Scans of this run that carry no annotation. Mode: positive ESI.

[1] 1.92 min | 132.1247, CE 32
strong (>30%): 86.0965
weak (<5%): 87.1001

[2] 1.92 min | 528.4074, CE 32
strong (>30%): 117.0667 176.0667 198.0878 199.0717 268.0912 416.0034 430.4481

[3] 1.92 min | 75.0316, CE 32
strong (>30%): 56.9424 57.0338 57.0529 58.0658
medium (5-30%): 55.0544 56.9651 58.0291 58.0372 72.9367

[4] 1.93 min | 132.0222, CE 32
strong (>30%): 86.0965

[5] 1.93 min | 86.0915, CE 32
strong (>30%): 53.0028 60.1825 69.0700 73.3469

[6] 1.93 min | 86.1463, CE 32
strong (>30%): 52.3896 53.0025 69.0702 83.5362

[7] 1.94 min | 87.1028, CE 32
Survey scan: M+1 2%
strong (>30%): 87.1001
medium (5-30%): 53.0026 54.0061 69.0701 70.0735

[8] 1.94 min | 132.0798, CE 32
strong (>30%): 86.0964

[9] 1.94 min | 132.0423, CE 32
strong (>30%): 86.0965

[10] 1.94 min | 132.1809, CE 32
strong (>30%): 86.0965
weak (<5%): 87.1002

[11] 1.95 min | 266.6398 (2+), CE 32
strong (>30%): 72.0808 84.0445 102.0551 183.1129 286.1514 367.2087
medium (5-30%): 56.0498 70.0653 112.0871 115.0868 130.0501 138.0907 148.0606 155.1177 157.1084 175.1202 184.1105 211.1095 227.1024 234.6303 239.1512 248.6294 287.1443 304.1613 339.2122 368.2101 385.2167 403.2272
weak (<5%): 60.0557 185.1024 193.1133 201.1244 269.1284 274.1870 305.1642 367.3115

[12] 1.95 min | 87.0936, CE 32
strong (>30%): 53.0027 54.0061 69.0702 70.0735

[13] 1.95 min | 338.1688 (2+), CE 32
strong (>30%): 72.0810 84.0446 84.0809 129.1024 130.0867 147.1131 258.1450 355.1620
medium (5-30%): 70.0291 86.0962 101.0711 102.0549 129.0670 139.0505 145.0601 157.0972 173.0552 181.0619 182.0429 199.0720 226.0131 226.1195 227.0659 239.1480 240.1346 257.1606 259.1490 274.1425 275.1711 284.0869 320.1539 320.6519 356.1599 374.2380 383.1545 431.2603

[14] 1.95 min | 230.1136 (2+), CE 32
strong (>30%): 84.0444 86.0967 100.0758 110.0598 116.0709 156.5875 175.1191 196.0603 286.1504
medium (5-30%): 70.0645 74.0599 82.0653 102.0540 112.0865 120.0638 128.0704 142.0846 143.0880 154.0608 157.0868 157.1410 158.0914 165.5926 171.0770 185.9070 195.0764 201.1333 212.0348 212.1015 213.0834 215.9120 221.1049 304.1617 330.1703
weak (<5%): 60.0800 132.0997

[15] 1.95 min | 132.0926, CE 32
strong (>30%): 86.0965
weak (<5%): 87.0996

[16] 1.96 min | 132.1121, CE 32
strong (>30%): 86.0965

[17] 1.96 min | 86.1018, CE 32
strong (>30%): 53.0026 69.0697

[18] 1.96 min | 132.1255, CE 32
strong (>30%): 86.0965
weak (<5%): 87.1001

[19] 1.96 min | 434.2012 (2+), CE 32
strong (>30%): 110.0713 129.1023 434.2014
medium (5-30%): 84.0444 84.0809 120.0656 221.1016 222.1238 239.1136 240.1364 257.1246 337.1518 352.1619 355.1631 360.6752 374.6717 383.6755 425.1965 425.6916
weak (<5%): 74.0601 101.0701 102.0553 133.0609 139.0863 156.0766 195.1145 223.1084 244.0906 249.0988 321.1547 350.1464 367.1718 375.1736 403.1996 416.6882 496.2206

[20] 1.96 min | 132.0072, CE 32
strong (>30%): 86.0965

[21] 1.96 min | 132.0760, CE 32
strong (>30%): 86.0965

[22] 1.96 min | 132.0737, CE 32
strong (>30%): 86.0965
weak (<5%): 87.1003

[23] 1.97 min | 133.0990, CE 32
strong (>30%): 87.1003
medium (5-30%): 86.0966

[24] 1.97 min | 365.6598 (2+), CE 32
strong (>30%): 70.0653 85.0286 87.0555 116.0708 138.0551 185.0824 501.2447
medium (5-30%): 60.0813 70.0288 83.0492 84.0809 88.0394 98.0236 112.0876 112.1115 129.1387 130.0866 144.1021 150.0191 168.0663 184.0720 186.0801 196.0624 204.0892 308.6369 319.1175 327.6306 347.1072 348.6336 386.2117 387.1682 502.2305 581.1779 582.1830 616.2472 626.2607

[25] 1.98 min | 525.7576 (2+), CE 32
strong (>30%): 525.7576
medium (5-30%): 84.0444 84.0806 101.0711 110.0714 129.1026 355.1269 431.2742 481.2307 482.1541 517.2515 568.3375
weak (<5%): 129.0664 172.1083 176.0663 181.0624 197.1048 214.1299 218.1523 221.1049 227.0662 244.0941 284.6695 308.0600 340.1878 342.2241 354.0648 404.2180 412.7280 414.2453 464.1484 481.7277 490.2467 516.7532 517.7557 620.2328

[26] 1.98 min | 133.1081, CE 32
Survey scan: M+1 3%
strong (>30%): 87.1002
medium (5-30%): 86.0965 133.1052
weak (<5%): 56.9423 74.9530 88.1040 88.9684 104.9633

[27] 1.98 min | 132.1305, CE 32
strong (>30%): 86.0964
weak (<5%): 87.0997 113.9634

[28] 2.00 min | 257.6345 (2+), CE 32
strong (>30%): 70.0652 72.0809 84.0445 102.0551 104.1072 183.1131 286.1514 367.2077
medium (5-30%): 56.0498 84.0810 86.0962 112.0869 115.0868 124.9999 129.1023 130.0496 138.0914 144.0136 148.0601 155.1188 157.1092 175.1192 184.0718 184.1119 185.1048 193.1129 211.1067 239.1512 287.1459 304.1626 339.2159 368.2086 385.2183
weak (<5%): 60.0561 212.1255 403.2261

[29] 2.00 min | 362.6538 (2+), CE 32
strong (>30%): 86.0965 132.1021 362.6540
medium (5-30%): 84.0444 84.0808 110.0714 156.0769 231.0984 317.1134 339.6531
weak (<5%): 70.0653 102.0550 111.0757 112.0869 120.0658 129.0650 129.1015 132.0783 133.1053 167.0833 187.1081 195.0770 197.1035 206.0707 213.0876 216.7919 232.0273 242.6125 256.0883 271.1056 324.5010 340.1532 353.6482 354.1475 369.6808 569.2317

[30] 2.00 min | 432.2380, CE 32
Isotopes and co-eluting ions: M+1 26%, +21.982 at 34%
strong (>30%): 301.1433 319.1541
medium (5-30%): 84.0801 130.0858 170.0495 171.0327 188.0600 206.0687 224.0838
weak (<5%): 84.0447 129.1019 140.0382 153.0210

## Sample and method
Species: Homo sapiens
Acquired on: Thermo Q Exactive HF-X Orbitrap
Clinical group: low semen quality
Birth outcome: Live birth
Material: seminal plasma
Run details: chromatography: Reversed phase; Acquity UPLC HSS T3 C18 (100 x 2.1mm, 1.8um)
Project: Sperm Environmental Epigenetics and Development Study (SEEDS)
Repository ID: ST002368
